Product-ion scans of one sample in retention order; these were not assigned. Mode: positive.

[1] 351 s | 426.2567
BEGIN PEAKS
109.1020 87
133.1012 78
135.1144 86
136.9211 144
154.9317 181
172.9410 178
190.9523 168
254.2477 99
285.2414 999
286.2440 185
341.1260 232
359.1352 98
423.2313 75
423.2639 130
END PEAKS

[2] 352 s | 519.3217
BEGIN PEAKS
184.0739 92
261.1427 45
263.1600 46
431.2425 104
449.2518 453
450.2592 100
467.2622 105
475.3006 47
516.2986 50
516.3599 50
517.2216 55
517.3087 466
517.3385 395
519.3218 999
END PEAKS

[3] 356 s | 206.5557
BEGIN PEAKS
56.9646 38
77.0385 108
84.9590 130
95.0481 105
98.9857 54
105.0337 850
105.0686 58
106.0345 37
117.0006 137
160.9902 212
178.9995 513
184.0009 37
197.0107 999
198.0130 95
END PEAKS

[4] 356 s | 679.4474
BEGIN PEAKS
337.0994 320
338.1040 92
363.1143 60
365.1309 417
365.1932 56
365.2241 139
366.1336 89
367.2023 97
415.2746 35
469.0403 52
619.2157 129
620.2207 45
677.4295 64
679.4488 999
END PEAKS

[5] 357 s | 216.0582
BEGIN PEAKS
56.9658 26
77.0378 162
95.0484 138
105.0332 999
106.0367 64
117.0000 67
160.9891 299
165.9912 25
178.9996 637
180.0036 21
184.0049 28
197.0102 907
198.0129 36
END PEAKS

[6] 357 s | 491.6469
BEGIN PEAKS
105.0323 426
149.0580 664
150.0614 73
178.9994 51
197.0099 80
215.0200 101
267.0500 76
285.0603 85
334.0917 999
335.0944 139
371.0746 151
389.0847 92
475.0985 364
476.1018 102
END PEAKS

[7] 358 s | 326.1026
BEGIN PEAKS
77.0387 22
95.0490 41
105.0323 731
106.0358 76
149.0579 999
150.0608 90
181.0330 53
199.0422 118
200.0417 22
207.0468 36
225.0590 86
303.0648 43
END PEAKS

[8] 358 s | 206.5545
BEGIN PEAKS
77.0377 129
95.0480 204
105.0326 898
106.0406 44
117.0002 67
160.9906 272
178.9998 526
184.0056 52
197.0094 999
198.0137 95
END PEAKS

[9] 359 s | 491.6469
BEGIN PEAKS
105.0322 436
149.0578 666
150.0611 68
178.9995 57
197.0094 85
215.0199 104
267.0501 77
285.0605 89
334.0915 999
335.0944 135
371.0741 148
389.0840 91
475.0979 355
476.1016 104
END PEAKS

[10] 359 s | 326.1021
BEGIN PEAKS
95.0486 42
105.0324 816
106.0353 57
149.0578 999
150.0614 104
181.0325 63
199.0428 149
200.0438 30
201.0399 22
207.0469 42
225.0576 104
303.0676 47
END PEAKS

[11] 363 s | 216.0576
BEGIN PEAKS
56.9653 22
77.0381 111
95.0482 170
105.0328 968
106.0391 25
116.9988 61
147.9815 27
160.9888 277
165.9898 26
178.9997 613
184.0022 43
197.0099 999
198.0123 51
202.0126 27
END PEAKS

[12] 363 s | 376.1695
BEGIN PEAKS
105.0322 245
149.0580 999
150.0616 110
END PEAKS

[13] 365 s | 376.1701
BEGIN PEAKS
105.0321 211
149.0581 999
150.0614 128
355.2128 25
373.2227 23
END PEAKS

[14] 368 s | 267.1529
BEGIN PEAKS
105.0325 59
136.9294 61
154.9414 56
162.9969 60
163.0257 69
177.0442 59
178.9998 185
197.0103 358
203.0577 54
215.0194 325
246.1561 62
249.1424 192
265.1356 71
267.1535 999
END PEAKS

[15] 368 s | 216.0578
BEGIN PEAKS
77.0380 126
81.0677 59
95.0481 95
95.0839 77
105.0325 962
116.9847 65
117.0010 103
160.9882 316
171.0308 106
178.9996 592
189.0420 137
197.0096 999
198.0134 64
199.0629 67
END PEAKS

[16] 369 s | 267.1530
BEGIN PEAKS
95.0481 72
105.0324 139
107.0837 78
160.9885 84
172.9503 138
178.9967 111
190.9622 108
197.0107 175
215.0171 208
246.1509 74
249.1422 292
265.1353 127
265.2623 67
267.1534 999
END PEAKS

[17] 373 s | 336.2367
BEGIN PEAKS
81.0700 355
95.0844 426
105.0331 999
107.0851 199
109.1008 310
149.0571 966
150.0621 351
151.0634 283
197.0104 218
215.0205 352
217.0766 248
247.0826 387
263.0795 231
285.0624 219
END PEAKS

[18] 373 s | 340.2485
BEGIN PEAKS
93.0713 69
105.0318 176
109.1004 55
133.1017 81
147.1147 49
163.0747 231
164.0786 48
185.0467 46
225.0912 46
279.1899 76
331.1702 67
338.1027 999
338.2363 57
340.2501 141
END PEAKS

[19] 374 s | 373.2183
BEGIN PEAKS
105.0310 198
109.0979 36
121.0994 39
149.0573 999
150.0638 66
233.0650 31
255.2291 152
256.2317 37
311.1807 46
329.1915 60
355.2078 31
371.1689 42
371.2710 328
373.2220 33
END PEAKS

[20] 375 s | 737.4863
BEGIN PEAKS
157.0985 6
337.0969 20
421.2009 9
423.2294 8
614.2629 7
674.2877 18
734.3002 49
734.4137 12
734.4895 7
734.5313 7
735.3072 19
735.4182 24
735.4708 23
737.4853 999
END PEAKS

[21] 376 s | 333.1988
BEGIN PEAKS
105.0322 282
106.0362 33
149.0576 999
150.0610 149
333.1967 31
END PEAKS

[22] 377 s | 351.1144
BEGIN PEAKS
107.0821 46
135.1135 63
217.0714 60
229.0733 67
233.0624 61
247.0817 94
285.0623 52
311.1875 97
329.2056 52
333.1913 47
335.1832 61
349.1910 104
349.2292 78
351.1146 999
END PEAKS

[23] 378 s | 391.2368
BEGIN PEAKS
105.0354 68
149.0554 138
163.0735 150
166.1212 56
173.1318 63
224.1972 62
229.0697 84
245.0623 86
263.0771 53
287.1993 53
329.1973 57
369.1903 58
389.2229 147
391.2381 999
END PEAKS

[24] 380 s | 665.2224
BEGIN PEAKS
337.0984 604
338.1014 112
351.1141 999
352.1176 231
353.1202 24
663.4092 45
END PEAKS

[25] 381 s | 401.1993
BEGIN PEAKS
95.0847 44
105.0318 73
149.0587 107
215.0195 114
233.0763 55
271.0622 63
289.0751 76
311.1832 78
329.1939 103
345.1385 360
346.1447 69
371.2041 57
399.3000 177
401.1990 999
END PEAKS

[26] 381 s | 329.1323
BEGIN PEAKS
105.0315 299
105.0674 23
107.0847 26
119.0476 275
119.0832 22
120.0497 22
149.0574 999
150.0618 31
163.0737 305
164.0760 36
311.1849 34
327.2414 21
END PEAKS

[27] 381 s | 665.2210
BEGIN PEAKS
337.0985 762
338.1013 164
339.1064 22
351.1137 999
352.1167 224
353.1227 27
663.4124 110
END PEAKS

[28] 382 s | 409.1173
BEGIN PEAKS
107.0817 58
121.0988 86
329.1967 66
347.2007 64
351.1152 105
365.1565 87
374.2953 70
387.1393 72
405.1525 172
406.2510 61
407.1376 117
407.2256 107
407.3208 58
409.1183 999
END PEAKS

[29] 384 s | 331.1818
BEGIN PEAKS
95.0477 30
95.0849 40
105.0318 291
149.0573 999
150.0606 128
163.0737 39
329.1924 40
331.1825 119
END PEAKS

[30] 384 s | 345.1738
BEGIN PEAKS
91.0542 32
105.0318 164
149.0592 27
163.0723 143
191.0561 58
209.0642 78
215.0408 92
233.0509 146
251.0825 46
289.1128 501
290.1109 49
343.1784 32
343.2182 294
345.1732 999
END PEAKS

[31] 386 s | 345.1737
BEGIN PEAKS
93.0677 48
105.0309 224
109.1012 37
133.1007 35
149.0569 41
163.0722 248
191.0603 48
209.0685 33
215.0394 95
233.0512 77
289.1121 537
290.1118 41
343.2176 944
345.1732 999
END PEAKS

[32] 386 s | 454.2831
BEGIN PEAKS
135.1129 36
155.0072 75
216.0608 39
239.2340 56
282.2746 198
283.2743 66
313.2668 999
314.2712 313
387.1439 59
405.1517 115
423.1668 62
447.1756 35
451.2551 44
451.2938 37
END PEAKS

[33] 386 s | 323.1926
BEGIN PEAKS
109.0033 105
136.9975 999
137.9992 24
155.0076 123
211.0697 40
215.0190 23
223.0721 22
END PEAKS

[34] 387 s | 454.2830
BEGIN PEAKS
95.0842 45
98.9819 38
155.0080 46
173.0177 26
239.2337 33
282.2753 180
283.2776 48
313.2677 999
314.2699 274
315.2731 35
387.1430 38
405.1541 72
423.1624 28
451.2241 34
END PEAKS

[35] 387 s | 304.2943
BEGIN PEAKS
91.0525 869
92.0567 69
93.0688 65
105.0328 55
105.0681 51
119.0829 54
121.0994 44
161.1287 57
212.2336 999
213.2368 99
229.1898 44
260.1953 56
288.1903 101
304.2939 782
END PEAKS

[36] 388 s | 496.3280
BEGIN PEAKS
104.1048 226
124.9978 74
149.0581 54
163.0729 62
184.0701 999
185.0739 65
261.1029 58
313.2681 85
333.2338 42
405.1500 31
447.1768 38
493.2941 34
494.3050 33
496.3265 199
END PEAKS

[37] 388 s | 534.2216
BEGIN PEAKS
95.0835 58
133.0991 55
149.0570 999
150.0601 112
193.0822 89
233.0713 70
261.1056 67
267.1497 65
337.1000 61
347.1053 56
449.1852 71
531.3530 494
532.3223 193
532.3588 273
END PEAKS

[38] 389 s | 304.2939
BEGIN PEAKS
91.0526 999
92.0549 89
105.0677 51
107.0837 42
119.0829 77
121.0985 65
133.1001 48
161.1312 65
173.1281 43
189.1609 48
212.2334 949
213.2368 116
288.1919 50
304.2945 736
END PEAKS

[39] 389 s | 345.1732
BEGIN PEAKS
105.0328 267
133.0600 42
155.0647 37
163.0721 126
215.0228 32
223.0714 36
233.0493 57
235.0304 123
289.1121 200
291.0874 128
343.2178 999
345.1707 274
END PEAKS

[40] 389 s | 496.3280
BEGIN PEAKS
86.0950 31
104.1048 264
124.9975 76
184.0699 999
185.0724 58
258.1043 33
261.1051 21
313.2684 60
333.2314 23
478.3169 35
493.2921 31
494.2673 20
496.3278 231
END PEAKS

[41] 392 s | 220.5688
BEGIN PEAKS
56.9664 31
77.0376 125
95.0471 107
105.0322 621
106.0416 45
116.9978 74
150.9832 35
160.9874 221
178.9980 382
180.0039 42
197.0081 542
198.0134 32
215.0185 999
216.0229 31
END PEAKS

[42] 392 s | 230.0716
BEGIN PEAKS
56.9655 24
77.0371 88
95.0478 72
105.0320 824
106.0355 41
116.9986 58
160.9881 253
165.9924 24
178.9986 498
180.0028 29
197.0082 785
198.0117 45
215.0185 999
216.0217 50
END PEAKS

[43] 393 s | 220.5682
BEGIN PEAKS
77.0364 88
95.0454 132
105.0318 848
106.0351 84
116.9989 102
150.9769 33
160.9879 248
178.9984 466
197.0082 906
198.0096 64
199.0618 47
215.0177 999
216.0247 78
219.0128 39
END PEAKS

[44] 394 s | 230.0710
BEGIN PEAKS
77.0378 55
95.0478 93
105.0319 690
106.0356 27
116.9986 39
160.9876 200
178.9979 441
180.0034 25
197.0084 760
198.0112 40
215.0184 999
216.0233 42
END PEAKS

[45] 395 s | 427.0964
BEGIN PEAKS
105.0320 999
106.0345 103
160.9875 117
163.0714 449
178.9974 260
197.0089 499
215.0181 595
233.0298 73
365.1280 271
366.1393 60
399.1001 128
419.1677 89
425.2816 54
427.0970 448
END PEAKS

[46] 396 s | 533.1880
BEGIN PEAKS
105.0312 856
163.0721 651
164.0748 84
197.0084 95
215.0171 140
362.1199 673
363.1210 139
399.1069 106
503.1243 999
504.1302 268
530.3019 106
530.3386 185
531.2689 118
531.3441 670
END PEAKS

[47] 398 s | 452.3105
BEGIN PEAKS
89.0575 235
101.0934 118
111.0414 149
145.1197 256
155.0676 999
156.0685 108
157.0818 242
163.1292 487
173.0782 186
217.1018 158
255.1567 155
317.1893 315
449.2405 287
450.2425 127
END PEAKS

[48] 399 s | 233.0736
BEGIN PEAKS
77.0365 74
95.0476 97
105.0318 915
106.0350 77
116.9978 61
119.0828 49
160.9887 273
178.9987 499
187.1310 45
197.0081 866
198.0087 127
203.0548 50
215.0186 999
216.0207 100
END PEAKS

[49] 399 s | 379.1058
BEGIN PEAKS
105.0313 613
106.0355 52
149.0539 40
150.0597 49
163.0722 999
164.0751 88
317.1751 25
319.1888 44
335.1852 50
337.1973 165
338.1947 55
355.2039 67
377.2607 33
END PEAKS

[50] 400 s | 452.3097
BEGIN PEAKS
89.0577 239
105.0304 87
111.0419 145
145.1195 238
155.0673 999
156.0701 112
157.0824 171
163.1296 373
173.0764 139
217.1030 139
255.1516 98
317.1890 178
331.1449 168
449.2764 153
END PEAKS

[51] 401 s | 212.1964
BEGIN PEAKS
77.0369 120
95.0477 161
105.0319 999
106.0338 76
116.9980 82
149.0562 106
152.1406 113
160.9884 182
178.9972 360
183.9990 50
194.1860 108
197.0078 610
198.0104 79
212.1953 410
END PEAKS

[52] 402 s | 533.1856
BEGIN PEAKS
105.0310 914
163.0716 999
164.0751 110
215.0175 137
301.1018 318
362.1182 867
363.1213 103
381.0906 166
399.1002 453
400.1045 105
503.1234 930
504.1269 301
521.1330 289
522.1348 101
END PEAKS

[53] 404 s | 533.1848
BEGIN PEAKS
105.0309 904
163.0716 999
164.0746 115
197.0079 92
215.0175 128
301.1015 282
362.1175 836
363.1199 96
381.0913 154
399.0999 462
400.1036 102
503.1229 946
504.1262 304
521.1324 282
END PEAKS

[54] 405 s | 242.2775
BEGIN PEAKS
95.0472 60
98.9820 50
105.0310 680
106.0337 78
116.9945 48
160.9866 183
163.0716 55
178.9973 526
197.0073 710
198.0116 81
215.0176 999
216.0198 111
233.0266 48
242.2796 42
END PEAKS

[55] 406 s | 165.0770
BEGIN PEAKS
77.0370 227
95.0467 306
96.0501 33
105.0324 999
106.0361 101
END PEAKS

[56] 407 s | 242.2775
BEGIN PEAKS
77.0366 88
95.0467 69
105.0311 926
106.0348 74
160.9882 292
163.0694 63
178.9971 620
180.0006 80
197.0065 872
198.0113 77
215.0172 999
216.0187 97
233.0283 66
242.2767 76
END PEAKS

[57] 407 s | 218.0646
BEGIN PEAKS
77.0350 108
95.0466 157
105.0311 999
110.9732 57
116.9970 76
150.9795 113
160.9855 147
163.0731 43
178.9967 445
197.0073 777
198.0097 43
215.0178 931
216.0193 81
END PEAKS

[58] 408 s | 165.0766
BEGIN PEAKS
77.0369 256
78.0403 23
95.0467 290
96.0505 21
105.0325 999
106.0357 109
END PEAKS

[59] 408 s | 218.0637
BEGIN PEAKS
77.0351 165
95.0471 152
105.0315 889
106.0325 103
116.9969 149
150.9785 83
160.9873 191
163.0688 62
165.9886 57
178.9959 530
197.0074 999
203.0512 71
215.0171 922
216.0206 83
END PEAKS

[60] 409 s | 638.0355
BEGIN PEAKS
89.0572 495
121.0620 259
133.0824 913
144.0733 494
166.0862 341
177.1072 538
247.1991 554
291.2234 320
337.1945 999
338.1989 219
355.2050 389
407.1916 349
451.2145 372
495.2397 303
END PEAKS

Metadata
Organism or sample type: Homo sapiens
Mass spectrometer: impact
Study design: Untargeted LC-MS/MS metabolomics of human urine and stool samples from people with type 1 diabetes and non-diabetic controls, with normal or overweight status. The design supports comparing disease groups and body-weight groups.
Method: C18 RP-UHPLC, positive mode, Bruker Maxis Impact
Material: Urine
Study: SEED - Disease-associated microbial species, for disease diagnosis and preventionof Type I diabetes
